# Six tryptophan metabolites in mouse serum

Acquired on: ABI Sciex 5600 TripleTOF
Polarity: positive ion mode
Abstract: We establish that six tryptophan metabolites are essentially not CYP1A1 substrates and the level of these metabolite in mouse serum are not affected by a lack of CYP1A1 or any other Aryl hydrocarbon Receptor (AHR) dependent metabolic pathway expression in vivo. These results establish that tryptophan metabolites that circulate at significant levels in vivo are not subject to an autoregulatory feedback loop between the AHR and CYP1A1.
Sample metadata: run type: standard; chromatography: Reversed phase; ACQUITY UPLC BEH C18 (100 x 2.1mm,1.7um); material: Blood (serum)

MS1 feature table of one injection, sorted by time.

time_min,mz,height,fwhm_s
4.92,125.9634,6.4e1,49
4.92,123.9642,5.5e1,16
4.92,136.0735,4.8e1,26
4.92,90.4888,3.1e1,23
4.97,278.8927,5.6e1,21
4.97,160.9626,5.4e1,28
4.97,115.9390,3.7e1,16
5.01,275.8913,1.7e2,21
5.01,218.9265,9.8e1,23
5.01,445.1212,9.2e1,26
5.01,145.1317,5.2e1,21
5.01,355.0694,4.7e1,31
5.01,117.9596,4.5e1,41
5.01,169.0834,4.4e1,23
5.01,88.0754,4.4e1,67
5.01,131.1179,3.9e1,36
5.05,536.1613,4.0e1,31
5.10,215.0889,1.2e2,16
5.10,355.1087,1.1e2,21
5.10,275.8878,8.7e1,34
5.10,249.1091,5.3e1,28
5.10,292.1025,4.8e1,36
5.10,257.2486,4.4e1,73
5.10,225.9154,4.4e1,13
5.10,192.9311,3.0e1,18
5.14,363.1623,2.7e2,16
5.14,115.0751,1.4e2,13
5.14,279.1584,4.2e1,31
5.18,294.8627,9.3e1,34
5.18,331.2104,6.0e1,18
5.18,304.8916,5.9e1,31
5.18,101.9633,4.5e1,31
5.18,288.9215,4.0e1,28
5.22,253.1818,5.9e1,31
5.22,353.8676,5.9e1,16
5.22,213.1087,5.6e1,10
5.27,171.0988,2.2e2,18
5.27,195.1001,1.5e2,18
5.27,400.1660,7.3e1,28
5.27,259.1151,7.1e1,18
5.27,274.0898,6.1e1,49
5.27,196.9170,5.9e1,21
5.27,310.2079,5.8e1,21
5.27,191.0685,4.6e1,26
5.27,263.9005,4.2e1,16
5.27,178.1222,3.9e1,21
5.27,136.1114,3.6e1,28
5.31,239.0901,1.1e2,91
5.31,293.8541,8.9e1,23
5.35,457.2651,5.5e2,8
5.35,191.9363,8.2e1,73
5.35,285.8823,7.0e1,34
5.35,223.0949,7.0e1,73
5.35,250.1873,4.1e1,26
5.35,128.1056,3.0e1,34
5.40,183.0730,1.1e2,28
5.40,216.0969,7.0e1,23
5.40,110.0079,6.2e1,140
5.40,87.9433,5.7e1,21
5.40,237.9409,5.7e1,18
5.40,138.9729,5.2e1,28
5.44,370.5451,3.4e2,10
5.44,257.1468,1.6e2,104
5.44,275.8918,1.3e2,16
5.44,126.9624,1.3e2,23
5.44,373.1002,1.3e2,23
5.44,371.3113,1.3e2,16
5.44,114.0896,1.1e2,10
5.44,303.8833,1.1e2,85
5.44,386.1499,1.0e2,16
5.44,289.1262,9.8e1,18
5.44,310.1137,9.0e1,10
5.44,87.9238,7.1e1,16
5.44,221.1518,6.0e1,26
5.44,279.1552,4.5e1,10
5.44,143.0812,4.3e1,18
5.48,127.0385,6.0e1,34
5.48,157.9655,5.8e1,114
5.48,193.1220,4.9e1,62
5.53,414.2690,1.3e2,23
5.53,286.9212,9.9e1,26
5.53,185.0803,9.1e1,26
5.53,204.0977,5.3e1,31
5.53,90.4903,2.6e1,10
5.57,234.0966,1.6e2,18
5.57,258.8867,1.6e2,21
5.57,140.9894,1.3e2,18
5.57,519.1387,1.3e2,13
5.57,169.0854,1.2e2,21
5.57,130.0469,1.1e2,16
5.57,184.9855,9.9e1,36
5.57,245.8935,7.3e1,16
5.57,191.9331,6.5e1,36
5.57,297.0828,6.4e1,23
5.57,285.1308,6.3e1,39
5.57,207.0991,4.3e1,41
5.61,68.9932,2.5e2,313
5.61,215.1252,2.2e2,21
5.61,211.0976,1.6e2,10
5.61,356.2767,1.4e2,28
5.61,436.3415,1.2e2,36
5.61,174.9537,9.2e1,21
5.66,99.9689,1.5e2,10
5.66,371.3163,1.5e2,36
5.66,371.1007,1.4e2,44
5.66,295.1180,1.3e2,16
5.66,77.3423,1.2e2,21
5.66,134.0815,9.2e1,18
5.66,348.8894,7.8e1,18
5.66,69.0123,7.2e1,57
5.66,165.0893,6.7e1,49
5.66,349.1746,6.5e1,21
5.66,56.0494,3.9e1,44
5.70,179.1056,4.5e1,23
5.70,151.1086,4.0e1,28
5.74,293.8559,7.5e1,13
5.79,68.0114,1.1e3,743
5.79,313.9077,3.9e1,21
5.83,153.0541,1.5e2,8
5.83,457.2666,4.2e1,26
5.83,53.9392,3.9e1,13
5.83,153.1269,3.4e1,26
5.87,133.9285,8.4e1,21
5.87,142.9618,6.1e1,41
5.87,303.1395,5.1e1,23
5.87,240.0921,4.2e1,21
5.87,120.9683,4.1e1,31
5.87,161.0123,3.7e1,21
5.92,460.3100,3.8e2,10
5.92,432.2778,2.0e2,10
5.92,195.1003,9.5e1,26
5.92,155.0018,7.8e1,18
5.92,221.1516,7.4e1,18
5.92,177.0549,7.3e1,23
5.92,365.1365,7.1e1,23
5.92,356.2832,7.0e1,23
5.92,301.0753,6.4e1,49
5.92,269.1325,6.3e1,16
5.92,228.0848,6.1e1,41
5.92,160.9632,5.6e1,44
5.92,229.1419,4.2e1,26
5.92,255.1214,4.1e1,28
5.92,419.3167,3.8e1,23
5.92,206.9494,3.7e1,31
5.92,56.9641,2.9e1,44
5.96,199.0937,6.4e1,28
5.96,209.1124,3.7e1,18
5.96,91.0539,3.7e1,23
5.96,441.2933,3.7e1,23
6.05,223.0962,5.7e1,21
6.05,234.9433,4.8e1,21
6.05,313.8796,4.6e1,31
6.05,115.9380,3.4e1,23
6.09,191.0673,1.5e2,10
6.09,211.0963,4.3e1,16
6.09,193.1209,3.3e1,21
6.13,191.9384,5.4e1,23
6.13,237.1124,5.0e1,21
6.13,313.9024,4.9e1,26
6.13,217.8962,2.8e1,21
6.13,56.9417,2.7e1,10
6.17,275.1606,3.4e2,10
6.17,331.8834,8.7e1,16
6.17,164.0796,8.0e1,13
6.17,195.1229,7.9e1,57
6.17,294.8633,7.9e1,47
6.17,197.0801,7.5e1,26
6.17,209.0809,7.0e1,36
6.17,148.9322,6.7e1,49
6.17,307.8626,6.4e1,47
6.17,125.9629,6.4e1,57
6.17,241.8846,5.4e1,44
6.17,178.1224,4.9e1,83
6.17,204.0959,4.5e1,28
6.22,481.2608,6.7e2,8
6.22,157.0837,1.4e2,13
6.22,225.1112,1.4e2,10
6.22,295.8509,1.2e2,23
6.22,193.0822,1.1e2,23
6.22,111.0439,1.1e2,16
6.22,108.9610,1.1e2,18
6.22,141.0701,9.2e1,67
6.22,185.9253,6.3e1,39
6.22,184.8853,5.0e1,21
6.22,245.8960,4.3e1,52
6.22,288.9183,3.9e1,47
6.22,139.0753,3.7e1,31
6.26,261.1281,1.5e2,18
6.26,293.8544,1.5e2,36
6.26,181.0823,1.3e2,44
6.26,285.8813,1.1e2,16
6.26,332.0901,9.2e1,23
6.26,56.1557,8.8e1,16
6.26,309.1332,8.2e1,18
6.26,349.1833,7.3e1,18
6.26,218.9273,6.9e1,18
6.26,103.9571,6.0e1,28
6.26,349.0628,4.4e1,18
6.30,55.0084,2.1e2,60
6.30,226.9503,5.9e1,23
6.30,123.9646,5.2e1,96
6.30,111.0798,3.7e1,23
6.35,317.1203,2.2e2,8
6.35,235.1699,6.6e1,60
6.35,153.0894,4.6e1,18
6.35,250.1889,3.8e1,60
6.35,74.0599,2.9e1,23
6.39,351.0996,9.0e1,62
6.39,385.3158,8.9e1,39
6.39,371.1042,5.9e1,23
6.39,136.1120,5.7e1,85
6.39,273.1643,4.8e1,10
6.39,239.1239,4.0e1,26
6.39,215.0872,4.0e1,26
6.39,87.9429,2.9e1,10
6.39,131.1176,2.4e1,18
6.43,216.0997,4.8e1,34
6.48,303.1403,5.6e1,23
6.48,271.1150,3.5e1,13
6.52,525.2882,6.0e2,13
6.52,256.0775,5.8e1,39
6.52,69.0443,5.3e1,166
6.52,281.1371,4.7e1,23
6.52,253.9101,4.2e1,26
6.56,332.0962,1.2e2,18
6.56,137.9641,1.0e2,23
6.56,150.1262,8.1e1,39
6.56,183.0743,7.7e1,41
6.56,90.5066,7.7e1,65
6.56,219.1757,6.8e1,10
6.56,292.1028,6.6e1,62
6.56,253.1410,6.4e1,31
6.56,144.0641,6.2e1,41
6.56,437.3459,6.1e1,28
6.56,80.0493,6.1e1,47
6.56,223.9885,6.0e1,26
6.56,265.1077,6.0e1,21
6.56,245.8919,5.3e1,39
6.56,262.8588,4.8e1,23
6.56,76.4859,3.5e1,36
6.61,185.1154,1.1e2,21
6.61,138.9777,7.3e1,54
6.65,327.0771,5.7e1,31
6.65,197.1186,4.4e1,44
6.69,239.0880,3.8e2,16
6.69,336.1298,1.4e2,78
6.69,301.1406,1.1e2,36
6.69,310.1149,8.4e1,75
6.69,223.0924,7.7e1,39
6.69,279.1606,7.0e1,21
6.69,136.0607,5.9e1,65
6.69,179.1050,5.8e1,67
6.69,223.9073,4.9e1,16
6.69,183.1018,4.8e1,31
6.69,53.9398,4.6e1,28
6.69,73.9446,4.4e1,16
6.69,117.9591,4.4e1,23
6.74,182.1900,3.0e2,8
6.74,349.1835,6.4e1,34
6.74,155.0692,4.4e1,16
6.78,276.1178,5.1e1,23
6.78,225.9126,4.9e1,47
6.78,121.0638,4.6e1,85
6.82,275.8894,1.4e2,39
6.82,191.9368,8.4e1,41
6.82,241.2521,7.1e1,36
6.82,253.1418,5.8e1,21
6.82,223.1317,5.2e1,62
6.87,118.0649,2.7e2,18
6.87,356.2773,1.8e2,13
6.87,171.0998,1.2e2,13
6.87,145.9532,9.0e1,16
6.87,251.1255,8.9e1,31
6.87,123.0551,8.8e1,18
6.87,384.2510,8.2e1,10
6.87,188.9367,7.7e1,10
6.87,154.9664,7.5e1,41
6.87,377.0928,7.2e1,21
6.87,102.0904,7.1e1,36
6.87,91.0540,6.2e1,62
6.87,445.1202,5.9e1,28
6.87,137.0590,5.5e1,36
6.87,416.3729,3.8e1,21
6.91,437.2365,6.9e1,18
6.91,218.9285,4.2e1,31
6.91,211.0943,3.8e1,31
6.95,355.1102,1.0e2,65
6.95,331.2106,1.0e2,18
6.95,325.1647,9.6e1,16
6.95,274.0929,7.9e1,18
6.95,205.0851,6.8e1,49
6.95,519.1401,6.7e1,36
6.95,212.0515,6.7e1,23
6.95,195.0659,6.1e1,23
6.95,235.0960,5.9e1,34
6.95,262.8549,5.7e1,21
6.95,111.0797,5.6e1,36
6.95,329.1595,5.1e1,41
6.95,132.9648,4.2e1,23
6.95,56.9644,3.0e1,26
6.99,169.0847,5.8e1,23
6.99,335.8634,3.6e1,13
6.99,74.0588,2.9e1,10
7.04,241.1045,2.2e2,23
7.04,279.1562,7.2e1,21
7.04,123.0982,4.3e1,18
7.04,259.8928,2.9e1,21
7.08,109.1005,5.8e2,8
7.08,167.1042,5.0e2,10
7.08,271.1504,1.2e2,16
7.08,223.0938,6.8e1,18
7.08,311.1471,5.9e1,39
7.08,153.0916,5.0e1,65
7.08,247.8922,4.0e1,26
7.12,209.0785,9.6e1,23
7.12,241.8835,8.7e1,52
7.12,253.1052,8.4e1,10
7.12,351.1001,8.3e1,26
7.12,305.1604,8.0e1,21
7.12,243.1200,7.4e1,26
7.12,253.9094,5.7e1,18
7.12,215.1243,5.5e1,62
7.12,158.0957,5.4e1,39
7.12,243.8862,5.3e1,36
7.12,525.2887,4.5e1,23
7.12,216.0987,4.5e1,26
7.17,371.1013,1.1e2,57
7.17,279.1201,4.9e1,21
7.17,155.0727,3.2e1,21
7.21,273.1676,4.6e2,16
7.21,313.9051,1.2e2,18
7.21,197.0797,1.2e2,18
7.21,195.1224,9.6e1,23
7.21,199.1327,9.5e1,13
7.21,187.9235,8.0e1,60
7.21,193.1210,7.8e1,16
7.21,177.0539,6.0e1,21
7.21,263.9001,5.9e1,39
7.21,172.9557,5.7e1,41
7.21,101.9630,3.3e1,44
7.25,536.1635,6.5e1,54
7.25,228.0844,5.7e1,16
7.25,369.1881,4.9e1,18
7.25,139.1105,2.9e1,23
7.30,304.8913,4.3e1,16
7.30,88.0754,3.6e1,10
7.34,229.1410,1.3e2,26
7.34,204.0977,6.8e1,36
7.34,267.1220,5.4e1,39
7.34,349.0592,4.5e1,21
7.34,142.9627,3.9e1,23
7.38,199.0943,2.6e2,23
7.38,165.0745,1.5e2,18
7.38,135.0806,1.4e2,13
7.38,125.0945,6.2e1,75
7.38,201.0724,4.2e1,41
7.43,211.0945,1.6e2,16
7.43,129.0527,1.2e2,16
7.43,110.9599,1.1e2,39
7.43,123.9658,9.6e1,10
7.43,215.1269,7.8e1,67
7.43,205.0831,6.6e1,23
7.43,67.9982,6.2e1,16
7.43,141.0908,5.4e1,60
7.43,74.0596,4.6e1,47
7.47,171.9922,9.7e1,96
7.47,279.1585,9.3e1,39
7.47,72.0806,7.1e1,75
7.51,566.2951,2.4e2,10
7.51,156.9658,2.4e2,21
7.51,313.1437,2.2e2,18
7.51,566.4625,1.9e2,8
7.51,361.2345,1.1e2,96
7.51,356.2787,9.6e1,39
7.51,265.1061,5.7e1,36
7.51,239.1272,4.9e1,21
7.56,363.0732,1.5e2,31
7.56,62.8660,9.9e1,13
7.56,56.9650,8.0e1,21
7.56,88.0754,6.9e1,10
7.60,285.1303,1.9e2,10
7.60,185.0805,1.2e2,23
7.60,359.2046,1.1e2,26
7.60,355.1088,1.1e2,8
7.60,327.1837,1.0e2,18
7.60,136.1094,7.7e1,10
7.60,209.0787,7.3e1,26
7.60,140.9919,6.5e1,65
7.64,299.1490,1.3e2,16
7.64,301.1398,6.9e1,31
7.73,249.1866,1.2e2,16
7.73,332.0942,1.1e2,18
7.73,336.1288,1.0e2,47
7.73,226.9504,9.5e1,18
7.73,115.9394,9.2e1,21
7.73,436.3414,7.2e1,21
7.73,273.1687,7.1e1,41
7.73,219.1736,6.7e1,16
7.73,193.1215,6.1e1,18
7.73,191.1056,5.8e1,18
